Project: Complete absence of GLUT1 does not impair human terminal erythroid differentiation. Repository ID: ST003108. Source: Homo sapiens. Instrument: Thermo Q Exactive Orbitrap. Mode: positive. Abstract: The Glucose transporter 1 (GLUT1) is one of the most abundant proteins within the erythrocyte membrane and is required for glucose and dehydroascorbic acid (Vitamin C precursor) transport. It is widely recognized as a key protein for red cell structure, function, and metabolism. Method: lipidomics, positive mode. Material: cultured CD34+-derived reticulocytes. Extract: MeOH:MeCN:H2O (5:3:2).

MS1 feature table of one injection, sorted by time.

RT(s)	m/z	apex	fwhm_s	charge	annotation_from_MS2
166	754.537	2.3e6	4	1
166	689.559	1.9e6	4	-
166	862.558	1.2e6	4	1
166	447.347	6.4e5	8	1
166	836.543	4.4e5	8	1	PS 40:6, C46H78NO10P [M+H]+
166	384.334	2.1e5	5	-
167	627.534	5.5e5	4	1
167	1031.691	5.3e5	5	-
167	1283.829	3.8e5	5	1
167	736.490	2.7e5	5	-
167	727.570	1.7e5	6	-	SM 36:3;O2, C41H79N2O6P [M+H]+
169	812.543	6.9e6	4	1
169	834.525	7.0e5	4	1
169	505.400	4.5e5	8	1
169	737.500	3.3e5	6	-
170	780.553	7.0e6	5	1
170	830.568	1.6e6	5	1
170	730.537	8.1e5	9	-
170	838.605	6.3e5	5	1
170	838.557	5.6e5	6	1
170	802.535	3.4e5	5	1
171	703.574	1.8e7	5	1
171	756.553	2.8e6	6	1
171	788.520	1.5e6	10	1
171	738.506	1.2e6	6	1
171	768.553	1.1e6	5	1
171	462.146	1.0e6	5	-
171	445.120	7.1e5	5	-
171	744.553	6.6e5	5	-	C41H79NO8P+
171	383.330	6.0e5	5	-
171	707.540	5.8e5	4	-
171	814.605	2.5e5	5	1
173	856.583	5.1e5	5	1
173	828.550	4.2e5	9	-
173	840.572	3.8e5	8	-
173	1249.822	2.0e5	6	1
173	519.343	1.9e5	19	1
174	806.567	8.5e6	8	1	C46H81NO8P+
174	732.552	7.7e6	5	1
174	832.583	2.2e6	5	1
174	729.589	1.9e6	5	1	SM 36:2;O2, C41H81N2O6P [M+H]+
174	864.620	1.5e6	5	1
174	1251.837	9.2e5	6	1
174	1267.832	6.0e5	5	1
174	890.635	4.3e5	5	-
174	794.565	3.9e5	5	1	C45H81NO8P+
174	714.505	3.4e5	5	1
174	728.557	2.7e5	4	-
174	771.572	2.2e5	6	-
174	764.556	2.2e5	6	-
175	782.567	1.9e8	5	1
175	758.568	7.6e7	4	1	C42H81NO8P+
175	840.620	2.4e7	5	1
175	816.620	8.6e6	4	1
175	804.549	6.9e6	5	1
175	1210.810	2.0e6	5	1
175	858.598	1.8e6	5	1	PC 42:8, C50H84NO8P [M+H]+
175	764.521	1.7e6	6	1	C43H75NO8P+
175	820.523	1.2e6	5	-	C42H81KNNaO8P+
175	184.073	1.2e6	5	1
175	829.677	5.3e5	8	-
175	796.523	4.8e5	4	-
175	720.552	4.0e5	5	-	PC 31:0, C39H78NO8P [M+H]+
175	814.534	3.2e5	4	1
175	717.589	2.6e5	4	-
175	1226.807	2.2e5	6	1
175	889.527	1.8e5	5	-
175	916.652	1.7e5	8	-
175	259.169	1.6e5	9	-
176	808.583	1.9e7	5	1
176	740.521	1.8e7	4	1	C41H75NO8P+
176	866.635	2.3e6	5	1
176	790.536	1.7e6	5	1
176	746.568	1.6e6	4	1
176	830.565	7.6e5	5	1
176	831.692	7.4e5	4	-
176	599.502	4.3e5	6	-
176	722.510	3.1e5	5	-
176	1208.795	2.4e5	6	1
176	892.650	2.0e5	6	-
178	796.583	2.4e6	5	1
178	834.598	1.8e6	6	1	PC 40:6, C48H84NO8P [M+H]+
178	762.503	1.0e6	6	1
178	716.521	9.4e5	5	-	C39H75NO8P+
178	748.526	5.3e5	6	1	C43H75NO7P+
178	816.551	3.8e5	6	1
178	854.636	2.2e5	4	-
179	766.537	7.9e6	5	1
179	536.165	6.5e6	4	1
179	734.568	4.5e6	4	1
179	766.573	2.5e6	5	1
179	818.603	1.3e6	5	1	PC O-40:7, C48H84NO7P [M+H]+
179	772.583	1.0e6	5	-
179	742.573	8.6e5	5	1
179	731.605	5.6e5	5	-
179	718.573	5.1e5	5	1	PC O-32:1, C40H80NO7P [M+H]+
179	790.571	4.4e5	9	1
180	760.583	8.3e7	4	1	C42H82NO8P [M+H]+
180	794.604	2.5e7	4	1
180	768.588	1.0e7	5	1
180	818.636	7.2e6	4	1
180	792.588	4.4e6	6	1
180	852.657	2.5e6	4	-
180	744.589	2.0e6	4	1
180	816.586	1.1e6	5	1
180	826.641	1.0e6	5	-
180	792.551	1.0e6	6	1
180	860.613	9.1e5	6	1
180	798.539	7.9e5	4	-
180	850.641	4.2e5	5	1
180	774.541	4.0e5	6	1
180	754.536	3.7e5	5	-
180	807.636	2.3e5	6	-
182	810.599	2.4e7	5	1	PC 38:4, C46H84NO8P [M+H]+
182	750.542	5.4e6	4	1
182	724.526	2.5e6	5	1
182	868.652	1.8e6	5	1
182	832.582	1.2e6	5	1	C46H84NO8P [M+Na]+
182	844.648	4.1e5	8	1
182	748.583	3.2e5	4	-
182	757.621	3.1e5	5	-
182	848.555	2.5e5	5	-
182	799.601	2.0e5	5	-
183	1194.816	1.5e7	4	1
183	786.599	8.6e6	5	1
183	1235.843	3.8e6	5	1
183	836.614	1.6e6	6	1
183	820.618	1.1e6	6	1
183	774.599	8.2e5	4	-
183	776.557	4.8e5	8	1
183	772.524	4.7e5	5	1
183	782.604	4.3e5	4	-
183	818.566	2.9e5	12	1
184	768.553	5.9e6	5	1
184	809.652	1.3e6	5	1
184	790.535	6.7e5	5	-
184	794.568	6.1e5	8	1
184	744.552	5.1e5	5	1
184	627.534	1.6e5	4	-
185	746.605	2.9e6	5	1
185	263.170	2.3e5	41	1
187	797.623	1.9e6	6	1
187	772.620	1.6e6	5	1
187	788.616	1.5e6	4	-	PC 36:1, C44H86NO8P [M+H]+
187	822.636	7.1e5	5	1	PC O-40:5, C48H88NO7P [M+H]+
187	835.668	6.2e5	5	1
187	838.630	5.5e5	5	1
187	260.117	1.7e5	44	-
188	778.574	5.7e5	7	1
188	203.113	4.0e5	43	1
188	785.652	3.6e5	7	-	SM 40:2;O2, C45H89N2O6P [M+H]+
188	200.059	3.4e5	180	1
188	728.558	2.3e5	4	-
189	663.453	9.5e6	4	1	C42H64O4P+
189	721.506	8.2e6	4	1
189	750.558	2.7e6	4	1
189	680.480	2.5e6	4	1
189	811.668	1.5e6	5	1
189	764.573	1.3e6	4	-
189	837.682	3.2e5	5	-
189	219.090	2.2e5	48	-
189	766.579	2.1e5	5	-
189	833.650	1.9e5	5	-
191	824.650	2.2e5	5	1
192	780.590	3.8e5	10	1
193	813.684	6.2e5	5	1	SM 42:2;O2, C47H93N2O6P [M+H]+
193	787.668	1.5e5	5	-
198	815.700	4.1e5	5	1	SM 42:1;O2, C47H95N2O6P [M+H]+
206	699.595	2.9e5	4	-
213	441.225	2.6e5	99	-
214	399.178	6.3e5	89	1
214	381.167	2.8e5	84	1
217	768.707	1.6e5	4	-
217	489.225	1.5e5	100	-
219	796.738	3.2e5	4	-	TG 46:0, C49H94O6 [M+NH4]+
222	824.770	3.8e5	4	-
226	198.205	2.2e5	87	-
227	338.342	3.4e5	103	-	C22H44NO+
227	478.389	2.7e5	106	1
234	197.201	1.6e6	90	-	C12H25N2+
234	183.186	1.4e6	87	1
234	256.263	1.1e6	80	1	C16H34NO+
234	169.170	7.9e5	86	1
234	155.154	7.3e5	86	-
234	141.139	3.9e5	85	-
235	436.234	2.6e5	82	-	C23H34NO7+
236	284.295	6.9e5	80	-
239	448.269	1.8e5	81	-	C25H38NO6+
240	466.259	5.9e5	83	-	C28H36NO5+
240	431.243	1.8e5	80	1
242	376.212	3.6e6	82	1	Bisphenol A (2,3-dihydroxypropyl) glycidyl ether, C21H26O5 [M+NH4]+
242	436.269	1.5e6	82	1	C24H38NO6+
242	484.269	1.3e6	80	1	C28H38NO6+
242	478.316	9.5e5	85	1
242	419.243	4.5e5	82	-
242	526.316	3.0e5	77	1	C31H44NO6+
244	130.159	5.9e5	94	-	C8H20N+
244	377.196	4.1e5	83	-
249	135.080	4.3e5	81	-	C9H11O+
251	209.117	2.6e6	81	1	C12H17O3+
